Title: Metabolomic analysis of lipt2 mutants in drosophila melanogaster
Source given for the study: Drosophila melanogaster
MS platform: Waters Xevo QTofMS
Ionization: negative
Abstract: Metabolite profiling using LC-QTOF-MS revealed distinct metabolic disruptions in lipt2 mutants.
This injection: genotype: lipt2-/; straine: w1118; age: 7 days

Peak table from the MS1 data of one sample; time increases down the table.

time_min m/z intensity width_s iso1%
3.02 102.955 6.1e0 13 -
3.02 125.042 4.1e0 8 -
3.02 236.067 2.0e0 5 -
3.03 352.940 4.1e0 5 -
3.05 128.957 1.9e1 15 -
3.05 119.037 1.1e1 5 -
3.05 78.959 6.1e0 6 -
3.05 60.016 5.1e0 6 -
3.05 100.016 2.0e0 6 -
3.07 158.992 2.7e1 24 -
3.07 240.966 1.1e1 6 -
3.07 196.986 1.1e1 6 -
3.07 83.016 3.0e0 13 -
3.08 111.010 1.4e1 6 -
3.08 191.018 1.0e1 6 -
3.09 129.020 1.4e1 8 -
3.09 111.006 1.1e1 8 -
3.11 218.009 5.1e0 9 -
3.12 100.016 2.0e0 6 -
3.15 157.996 1.7e1 8 -
3.15 181.068 1.1e1 8 -
3.15 201.030 5.1e0 6 -
3.16 118.930 1.3e1 6 -
3.16 118.972 5.1e0 6 -
3.17 119.033 1.3e1 8 -
3.17 341.112 3.6e0 3 -
3.21 135.024 6.1e0 3 -
3.25 362.970 9.1e0 4 -
3.25 94.926 6.1e0 6 -
3.25 174.822 6.1e0 3 -
3.26 132.945 2.2e1 13 -
3.26 157.996 1.1e1 4 -
3.28 519.050 1.0e1 3 -
3.28 125.043 3.0e0 5 -
3.29 110.898 1.6e1 8 -
3.29 112.898 6.1e0 4 -
3.29 161.006 3.0e0 5 -
3.29 218.915 2.0e0 5 -
3.30 74.941 1.1e1 8 -
3.30 80.973 1.1e1 8 -
3.30 92.929 9.1e0 9 -
3.31 116.972 1.8e1 11 -
3.31 171.839 6.1e0 6 -
3.32 181.071 1.5e1 6 -
3.32 116.929 1.4e1 5 -
3.32 137.892 1.3e1 10 -
3.32 174.829 8.5e0 6 -
3.33 136.891 2.5e1 5 -
3.33 574.967 9.1e0 5 -
3.33 135.898 4.8e0 11 -
3.35 246.935 2.5e1 8 -
3.35 253.010 2.4e1 4 -
3.35 724.991 2.1e1 6 -
3.35 590.950 1.7e1 3 -
3.36 238.995 1.1e1 5 -
3.37 246.941 2.6e1 5 -
3.37 138.980 6.1e0 3 -
3.38 89.021 7.1e0 4 -
3.38 418.929 6.1e0 5 -
3.38 100.932 5.1e0 9 -
3.39 119.035 2.0e1 18 -
3.39 171.853 3.9e0 4 -
3.39 194.877 2.0e0 6 -
3.40 202.097 2.6e1 4 -
3.40 138.974 5.1e0 2 -
3.42 110.900 2.2e1 10 -
3.42 318.866 4.1e0 8 -
3.43 74.941 1.9e1 4 -
3.43 94.926 6.1e0 11 -
3.44 134.890 1.6e1 9 -
3.44 181.069 1.5e1 11 -
3.44 92.930 1.3e1 3 -
3.44 112.896 6.1e0 5 -
3.44 231.975 4.1e0 4 -
3.44 105.016 4.0e0 6 -
3.45 147.025 5.1e0 7 -
3.47 124.992 6.3e0 4 -
3.50 101.027 1.0e1 5 -
3.50 275.039 6.1e0 7 -
3.50 102.960 6.1e0 10 -
3.51 134.894 2.4e1 6 -
3.51 202.987 1.3e1 6 -
3.52 125.042 5.1e0 6 -
3.54 152.998 2.7e1 6 -
3.54 157.995 1.5e1 5 -
3.54 168.838 1.4e1 18 -
3.57 112.985 1.2e1 8 -
3.57 134.944 1.1e1 8 -
3.58 199.808 1.6e1 8 -
3.58 135.025 1.1e1 7 -
3.59 125.000 1.7e1 6 -
3.59 91.142 3.0e0 5 -
3.60 195.811 2.1e1 7 -
3.60 224.990 3.0e0 4 -
3.63 226.953 4.1e0 5 -
3.64 133.047 1.5e1 3 -
3.64 134.940 1.2e1 6 -
3.64 197.033 8.1e0 8 -
3.64 120.931 7.1e0 12 -
3.64 218.005 5.5e0 10 -
